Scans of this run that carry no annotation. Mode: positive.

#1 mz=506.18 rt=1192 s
(257.88 21.4) (315.27 9.6) (333.82 13.2) (337.96 19.6) (366.96 18.9) (448.95 14.8) (453.00 9.4) (460.83 16.8) (476.33 39.9) (488.21 1.7) (489.16 52.8) (494.78 8.7) (505.88 100.0)

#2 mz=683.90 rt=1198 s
(266.94 3.1) (268.83 4.6) (294.86 3.6) (298.55 3.9) (324.94 4.9) (341.07 6.2) (342.57 5.2) (354.86 19.9) (356.44 11.5) (358.45 64.2) (371.92 3.1) (372.67 10.3) (386.51 5.6) (428.83 100.0) (446.42 5.7) (460.57 8.5)

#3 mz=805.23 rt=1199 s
(412.27 6.9) (413.12 88.0) (414.00 100.0) (524.44 3.7) (532.56 6.5) (715.29 4.0) (720.04 8.0) (739.12 5.5) (758.10 10.8)

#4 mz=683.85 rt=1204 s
(238.28 6.0) (268.77 4.0) (298.68 7.6) (324.96 3.6) (340.75 7.5) (354.92 10.8) (356.87 6.6) (357.77 4.1) (358.43 56.7) (372.60 9.3) (428.00 3.2) (428.85 100.0) (446.09 4.4) (520.28 4.2)

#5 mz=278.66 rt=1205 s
(115.94 10.0) (141.02 15.3) (149.05 100.0) (166.67 61.2) (203.99 11.0) (204.68 65.5) (224.41 14.2) (250.81 11.6) (259.07 9.1) (264.38 5.3)

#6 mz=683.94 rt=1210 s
(224.67 9.0) (284.67 4.0) (340.36 3.4) (354.96 25.6) (358.36 37.6) (372.46 10.8) (428.75 100.0) (446.22 5.9) (460.50 4.9) (498.72 4.6)

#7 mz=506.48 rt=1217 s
(282.69 19.5) (286.66 10.1) (299.10 12.0) (363.84 20.4) (369.78 9.5) (372.81 17.2) (387.54 35.4) (429.07 4.8) (441.93 28.2) (443.10 6.8) (447.81 100.0) (491.53 60.9) (492.36 10.9) (506.22 30.1)

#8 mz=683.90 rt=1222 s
(238.22 4.2) (266.89 8.1) (268.89 5.1) (284.62 6.5) (298.72 6.9) (325.06 5.9) (340.67 5.1) (354.81 15.8) (357.49 4.2) (358.50 50.2) (371.07 3.2) (372.46 19.0) (390.38 3.6) (428.85 100.0) (460.06 20.2) (488.80 5.0) (543.47 3.7)

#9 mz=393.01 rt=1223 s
(112.35 4.4) (113.73 4.3) (148.93 100.0) (149.98 77.2) (150.92 5.7) (166.71 56.3) (167.75 22.3) (168.80 4.8) (180.73 7.7) (260.10 22.9) (261.51 21.8) (278.82 54.2) (279.74 70.9) (280.81 14.8)

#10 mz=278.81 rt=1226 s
(148.98 75.7) (166.80 61.8) (187.66 6.4) (204.67 100.0) (250.59 7.4) (260.69 70.9) (261.95 20.3) (264.26 16.5)

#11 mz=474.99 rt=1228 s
(254.82 6.8) (334.60 67.8) (347.22 6.8) (348.39 15.6) (350.87 18.2) (351.54 9.2) (352.34 100.0) (359.61 6.1) (362.67 12.2) (364.50 4.6) (365.64 50.5) (366.46 42.8) (377.53 7.5) (379.24 12.9) (380.25 59.4) (389.35 6.4) (394.34 48.2) (396.71 4.4) (397.99 7.1) (426.04 6.1) (456.86 5.2) (474.89 5.3)

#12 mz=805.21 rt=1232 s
(300.92 11.1) (413.06 100.0) (414.08 81.5) (682.42 4.7) (692.78 3.0) (706.53 6.1) (715.20 6.1) (720.08 4.2) (724.63 5.2) (759.07 3.7) (772.93 10.9)

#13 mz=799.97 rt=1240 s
(409.93 43.5) (423.08 74.8) (475.07 69.1) (639.46 100.0) (641.46 36.3) (676.89 39.8) (715.32 16.2) (719.70 30.9) (736.86 58.8)

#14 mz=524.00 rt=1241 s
(264.08 49.1) (333.32 5.1) (366.14 48.2) (385.87 21.8) (395.97 54.5) (408.15 4.4) (408.95 36.2) (422.18 61.9) (461.17 47.3) (462.83 10.4) (467.93 17.6) (484.96 91.3) (495.35 68.3) (501.33 11.9) (524.21 100.0)

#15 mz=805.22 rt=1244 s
(301.67 4.1) (413.02 89.9) (414.14 100.0) (420.39 8.0) (713.99 4.5) (719.76 10.0) (740.69 13.5) (759.13 19.1) (773.28 15.8) (787.21 9.2)

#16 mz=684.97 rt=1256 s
(354.85 9.6) (358.02 13.3) (358.63 37.8) (359.54 6.0) (372.53 7.4) (386.64 3.3) (428.79 100.0) (429.80 15.7)

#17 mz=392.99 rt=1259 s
(112.85 5.4) (148.99 100.0) (149.99 72.9) (151.23 7.1) (162.87 5.1) (166.71 47.6) (167.72 20.3) (180.74 7.1) (181.69 3.3) (260.33 17.4) (261.27 17.6) (278.12 4.8) (278.77 41.5) (279.71 77.1) (280.87 3.9) (326.85 3.6) (364.28 3.0) (393.08 4.1)

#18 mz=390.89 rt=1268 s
(112.71 3.5) (148.97 100.0) (166.75 51.8) (180.60 3.5) (260.36 12.0) (278.75 62.4)

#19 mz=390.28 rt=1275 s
(149.04 100.0) (166.69 11.1) (183.92 14.7) (262.71 13.6) (278.30 19.8) (317.31 28.9) (359.06 6.9) (372.93 26.4) (390.18 26.0)

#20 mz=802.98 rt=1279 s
(351.89 17.6) (406.19 22.7) (413.19 100.0) (445.29 25.2) (493.62 4.3) (533.30 22.0) (536.83 25.3) (580.92 28.1) (595.00 27.9) (674.30 6.2) (689.70 12.0) (769.66 22.1) (785.43 12.9)

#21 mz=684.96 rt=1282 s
(298.73 3.8) (340.95 4.4) (341.99 4.7) (354.81 13.9) (357.75 11.6) (358.51 60.3) (359.45 6.8) (372.53 13.8) (386.60 4.0) (428.81 100.0) (429.88 20.0) (460.54 9.8)

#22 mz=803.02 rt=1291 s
(255.16 9.1) (311.85 74.6) (412.95 100.0) (475.31 7.9) (605.90 41.8) (618.43 18.7) (669.30 16.7) (677.90 31.1) (689.38 30.0) (739.25 4.2) (755.89 17.8) (757.61 23.2) (758.21 37.5) (769.96 31.9) (771.06 31.7) (784.93 6.9) (788.35 24.0)

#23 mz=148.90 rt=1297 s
(101.51 3.3) (115.71 13.0) (116.61 100.0) (117.46 5.2) (129.81 6.5) (130.55 12.0) (134.61 38.1) (148.94 35.7)

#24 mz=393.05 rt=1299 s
(112.57 6.3) (149.00 100.0) (149.97 56.3) (150.79 9.8) (162.99 3.8) (164.12 3.8) (166.10 10.6) (166.74 59.4) (167.76 34.0) (168.70 3.4) (180.80 3.1) (260.60 12.0) (261.55 26.8) (278.77 47.1) (279.76 66.7) (280.66 9.2)

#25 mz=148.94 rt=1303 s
(104.47 4.1) (115.13 4.6) (116.56 100.0) (129.90 6.6) (130.75 8.0) (134.39 16.1) (148.81 28.3)

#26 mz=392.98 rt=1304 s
(148.96 100.0) (150.01 52.6) (151.19 9.1) (162.92 7.7) (166.75 49.9) (167.70 22.2) (181.61 3.1) (259.49 4.1) (260.43 12.5) (261.49 19.3) (278.84 36.8) (279.78 70.4)

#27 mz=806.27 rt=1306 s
(365.51 19.6) (412.96 80.1) (414.06 100.0) (415.20 16.3) (419.78 22.7) (422.82 9.5) (463.79 7.3) (475.04 8.3) (483.75 7.5) (490.41 7.9) (491.09 6.5) (491.76 6.7) (501.84 6.5) (505.57 18.7) (506.30 29.6) (612.10 15.6) (686.32 26.8) (718.08 9.6) (759.12 85.4) (760.12 12.7) (787.91 18.3) (790.98 8.8)

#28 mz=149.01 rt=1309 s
(104.92 12.5) (116.55 100.0) (117.74 7.3) (133.23 3.2) (134.64 15.0) (148.87 23.3)

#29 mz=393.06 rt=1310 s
(148.96 100.0) (149.93 62.5) (151.03 4.1) (155.03 3.1) (162.99 3.3) (166.70 44.4) (167.76 24.3) (168.83 6.6) (180.87 5.3) (259.36 5.7) (260.56 28.1) (261.54 18.3) (277.86 3.8) (278.83 39.4) (279.76 61.8) (280.75 7.2) (383.71 3.7)

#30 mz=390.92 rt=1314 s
(148.98 100.0) (162.98 4.9) (166.73 57.7) (180.64 6.8) (259.45 3.0) (260.49 16.1) (278.71 61.2)

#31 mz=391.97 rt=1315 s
(112.66 3.9) (148.99 100.0) (150.02 3.3) (166.78 45.8) (260.41 20.1) (278.74 64.7) (279.67 4.3)

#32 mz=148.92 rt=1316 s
(78.87 8.6) (101.86 6.3) (104.68 4.6) (115.08 4.4) (116.64 100.0) (120.78 4.6) (130.93 4.5) (133.10 3.8) (134.57 24.5) (148.78 20.4)

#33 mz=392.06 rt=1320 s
(112.58 7.0) (148.97 100.0) (150.20 3.2) (162.97 5.4) (166.73 46.1) (180.58 5.4) (259.91 8.7) (260.62 18.6) (278.73 68.4) (279.86 4.0)

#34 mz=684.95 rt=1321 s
(238.31 3.9) (268.87 3.9) (284.80 6.2) (298.58 4.6) (325.25 7.2) (340.79 5.7) (342.42 3.9) (354.83 17.8) (355.82 6.9) (358.42 49.7) (359.47 8.6) (371.97 6.3) (372.69 9.0) (373.57 3.6) (428.81 100.0) (429.82 27.2) (460.45 7.8)

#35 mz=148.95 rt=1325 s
(72.55 4.6) (102.38 3.1) (115.01 3.4) (115.99 7.2) (116.65 100.0) (129.87 9.5) (130.92 18.6) (133.28 3.4) (134.44 22.8) (148.71 15.2) (149.35 4.7)

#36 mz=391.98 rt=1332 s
(112.47 3.2) (148.37 3.1) (148.99 100.0) (162.97 6.5) (166.75 53.5) (180.73 5.5) (260.43 20.7) (278.66 82.9) (279.72 3.8)

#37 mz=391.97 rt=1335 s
(112.43 4.3) (148.96 100.0) (166.74 43.6) (180.57 4.4) (260.42 17.9) (278.71 68.8)

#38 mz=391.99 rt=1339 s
(148.97 100.0) (149.76 4.0) (163.04 4.7) (166.76 50.7) (180.79 5.3) (260.03 10.1) (260.66 17.7) (278.70 87.1)

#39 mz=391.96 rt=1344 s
(112.72 3.3) (148.97 100.0) (149.81 3.8) (162.92 5.1) (166.05 3.8) (166.76 55.8) (180.74 3.9) (259.30 3.6) (260.48 24.9) (278.03 5.9) (278.73 84.5)

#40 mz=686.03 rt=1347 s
(284.85 9.0) (286.74 4.6) (299.90 6.4) (341.01 5.8) (354.79 12.0) (355.79 5.5) (358.49 52.8) (359.42 25.8) (360.41 23.1) (372.27 12.6) (373.51 8.5) (374.46 13.7) (384.75 4.5) (387.58 5.1) (428.88 53.2) (429.85 100.0) (430.89 36.7) (444.81 12.0) (461.26 6.8) (501.26 5.2) (572.88 11.5) (599.73 5.2)

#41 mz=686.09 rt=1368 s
(208.92 5.4) (270.85 5.4) (285.24 11.0) (325.22 4.8) (326.24 5.6) (342.84 5.6) (351.94 5.2) (354.79 11.5) (357.85 7.0) (358.59 45.7) (359.50 27.2) (360.52 28.8) (371.95 5.2) (372.70 12.5) (373.73 5.7) (386.22 6.9) (388.61 9.7) (428.79 43.6) (429.84 100.0) (430.80 48.9) (460.25 7.3) (668.09 5.2)

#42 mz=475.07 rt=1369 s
(222.65 7.2) (236.63 7.1) (282.71 8.3) (333.60 7.5) (334.58 76.3) (348.44 43.1) (349.46 8.5) (350.82 15.4) (351.61 33.6) (352.39 100.0) (362.84 24.5) (363.57 5.7) (364.61 10.1) (365.41 19.8) (366.36 90.4) (367.49 5.6) (379.25 9.7) (380.22 63.6) (381.03 10.6) (393.78 12.1) (394.44 40.3) (474.92 16.4)

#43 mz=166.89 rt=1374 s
(106.63 5.5) (119.74 17.9) (124.86 11.3) (134.63 17.7) (148.83 100.0) (149.55 6.4) (150.88 3.0) (152.54 11.3)

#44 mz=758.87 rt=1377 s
(266.95 6.3) (280.92 29.3) (282.22 6.4) (296.98 7.2) (297.86 6.9) (298.55 100.0) (299.58 7.5) (312.66 15.2) (342.58 5.6) (345.20 6.7) (354.71 8.0) (356.40 4.6) (358.45 17.7) (359.37 7.1) (400.61 5.9) (415.92 3.9) (428.76 31.7) (460.35 6.2) (489.51 6.8) (501.90 4.8) (502.72 29.1) (503.57 8.2)

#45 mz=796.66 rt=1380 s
(413.04 35.4) (570.47 51.6) (700.18 17.4) (761.04 66.0) (795.09 100.0) (796.86 25.5)

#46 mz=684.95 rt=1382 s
(284.57 8.2) (298.56 7.8) (325.02 7.4) (342.40 6.3) (354.93 15.4) (355.84 4.3) (357.77 9.6) (358.47 62.1) (359.59 20.6) (372.54 10.6) (373.34 3.3) (386.17 4.9) (400.95 3.2) (428.13 6.4) (428.83 100.0) (429.79 18.7) (444.79 3.8) (460.41 13.6) (570.39 3.4)

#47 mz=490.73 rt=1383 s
(186.66 4.9) (244.80 4.0) (248.69 3.8) (265.62 24.4) (266.66 100.0) (280.71 6.5) (281.61 3.8) (283.55 9.6) (297.67 5.4) (298.27 8.6) (334.69 11.2) (346.53 5.3) (350.54 15.0) (377.97 29.1) (378.81 81.2) (396.74 8.8) (401.44 6.4) (410.23 38.4) (437.80 3.3) (455.31 4.3) (472.71 5.2) (476.43 6.7)

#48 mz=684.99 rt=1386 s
(298.60 4.8) (312.46 3.4) (340.71 6.2) (342.09 3.7) (354.81 6.2) (357.06 4.6) (358.49 36.2) (359.60 7.3) (372.55 7.1) (428.81 100.0) (429.83 23.7) (460.66 5.4)

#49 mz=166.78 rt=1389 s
(55.66 4.1) (104.95 18.5) (119.95 25.4) (120.94 17.6) (134.75 24.9) (148.81 100.0) (152.40 14.9) (166.96 25.3)

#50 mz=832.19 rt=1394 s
(265.03 16.6) (268.84 28.4) (282.74 8.3) (284.61 38.0) (298.61 49.1) (311.46 9.0) (312.72 14.4) (334.71 4.9) (344.60 21.9) (353.94 5.8) (354.88 100.0) (358.62 20.2) (372.50 13.4) (385.94 23.7) (440.90 4.6) (502.84 17.3) (503.83 8.6) (506.43 6.1) (576.70 4.6) (712.59 5.1) (716.64 12.7) (742.84 6.2)

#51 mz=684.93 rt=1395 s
(238.76 3.7) (267.02 3.6) (284.66 9.0) (298.47 7.9) (312.56 3.1) (325.10 3.3) (340.96 4.1) (342.24 3.3) (354.80 17.4) (355.87 6.5) (357.00 4.9) (358.45 67.4) (359.63 22.1) (372.48 15.7) (386.33 4.0) (428.23 7.6) (428.84 100.0) (429.86 28.8) (446.53 3.4) (460.48 7.3) (665.14 3.0) (685.26 3.7)

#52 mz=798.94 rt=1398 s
(392.02 27.2) (424.24 10.4) (441.28 70.3) (484.67 8.1) (524.05 31.2) (593.17 21.2) (607.37 19.5) (611.33 3.1) (641.11 12.4) (666.37 39.6) (686.92 29.8) (696.37 28.2) (718.37 100.0) (771.50 10.4) (799.15 23.2)

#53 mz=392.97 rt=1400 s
(113.65 5.2) (148.95 100.0) (149.95 61.5) (150.92 6.1) (162.98 3.3) (164.08 3.5) (166.62 39.8) (167.71 29.8) (259.62 7.6) (260.62 14.0) (261.60 29.4) (277.83 3.1) (278.73 30.8) (279.70 82.9) (280.77 4.1)

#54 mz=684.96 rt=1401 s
(252.55 4.7) (266.80 4.7) (269.16 3.1) (298.62 3.7) (325.35 8.0) (354.88 19.0) (358.49 52.4) (359.46 14.4) (370.84 3.5) (372.55 13.9) (373.53 4.2) (386.46 5.4) (428.09 3.9) (428.81 100.0) (429.84 19.5) (460.33 7.5) (461.50 4.0) (573.00 4.5) (573.62 3.8)

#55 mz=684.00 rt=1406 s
(224.73 4.0) (238.57 3.2) (324.85 4.8) (340.81 5.3) (354.81 9.4) (357.13 9.9) (358.36 51.5) (371.91 3.3) (372.51 18.9) (390.18 3.6) (428.81 100.0) (460.48 5.7)

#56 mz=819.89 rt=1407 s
(293.46 30.9) (299.41 81.3) (371.21 100.0) (507.30 37.3) (523.45 21.9) (572.21 6.0) (595.85 32.8) (623.61 21.8) (641.51 5.4) (744.28 11.3) (773.18 34.5) (801.20 24.8)

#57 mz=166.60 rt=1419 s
(73.28 4.8) (119.89 31.0) (133.58 13.7) (134.66 21.0) (139.11 3.5) (148.92 100.0) (152.40 6.6)

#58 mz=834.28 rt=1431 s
(266.88 13.8) (268.13 12.7) (284.46 30.3) (285.68 24.7) (298.63 63.0) (299.49 25.8) (300.33 15.7) (312.61 18.9) (315.90 14.1) (354.85 100.0) (355.84 52.9) (356.83 22.9) (358.52 23.3) (386.75 13.6) (388.50 17.8) (428.61 14.5) (504.31 22.1) (506.25 16.8) (637.03 24.0) (695.17 12.6) (713.00 14.9) (787.14 20.6)

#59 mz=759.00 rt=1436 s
(266.79 9.9) (280.97 22.0) (282.68 4.7) (284.76 4.4) (297.22 4.1) (298.52 100.0) (299.53 11.1) (312.65 5.3) (325.21 4.5) (354.72 10.8) (355.81 3.3) (358.52 16.5) (359.65 8.1) (372.62 5.2) (414.76 8.1) (428.81 25.8) (460.07 5.5) (502.75 56.0) (503.78 6.4) (534.29 3.9) (749.35 3.3)

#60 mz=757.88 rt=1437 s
(264.85 73.6) (266.76 77.8) (280.93 47.6) (282.52 48.5) (297.00 37.2) (298.46 100.0) (312.70 55.7) (330.52 14.0) (344.81 17.7) (354.89 41.3) (358.50 52.0) (372.60 50.3) (414.89 25.3) (428.84 31.2) (460.44 12.0) (502.78 95.7) (549.20 22.0) (629.10 16.2) (656.83 15.4) (675.48 22.2) (676.13 25.0) (710.78 29.0)

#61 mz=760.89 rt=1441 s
(248.99 9.0) (267.20 17.6) (268.82 14.3) (280.86 14.4) (282.22 30.6) (284.38 11.0) (298.67 100.0) (299.60 56.4) (300.53 63.5) (314.30 18.1) (356.67 19.9) (358.45 30.3) (359.52 11.1) (360.69 17.3) (372.36 11.4) (387.86 13.2) (416.08 11.1) (429.74 9.8) (430.62 27.5) (503.81 32.5) (504.90 55.4) (687.98 10.2)

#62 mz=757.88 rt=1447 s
(248.73 4.9) (266.90 5.6) (268.92 8.9) (280.74 26.0) (282.85 8.0) (297.07 11.2) (298.43 100.0) (312.84 15.1) (344.45 7.5) (358.60 21.8) (372.52 6.6) (414.85 13.1) (428.79 18.7) (446.61 4.7) (502.75 38.2) (631.75 7.3) (659.15 9.1) (661.48 6.6) (676.97 14.2) (681.38 6.4) (703.86 6.0) (708.75 7.3)

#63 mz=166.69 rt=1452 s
(104.67 4.2) (106.46 3.3) (119.87 18.1) (133.66 6.2) (134.63 18.3) (148.84 100.0) (152.63 31.8) (166.69 10.1)

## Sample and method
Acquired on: LCQ Advantage
Preparation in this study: Culture extracts fractionated into seven fractions (A-G), each run in triplicate; LC-MS/MS on an LCQ Advantage ion trap.
Treatment: untreated
Run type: medium control
Dataset: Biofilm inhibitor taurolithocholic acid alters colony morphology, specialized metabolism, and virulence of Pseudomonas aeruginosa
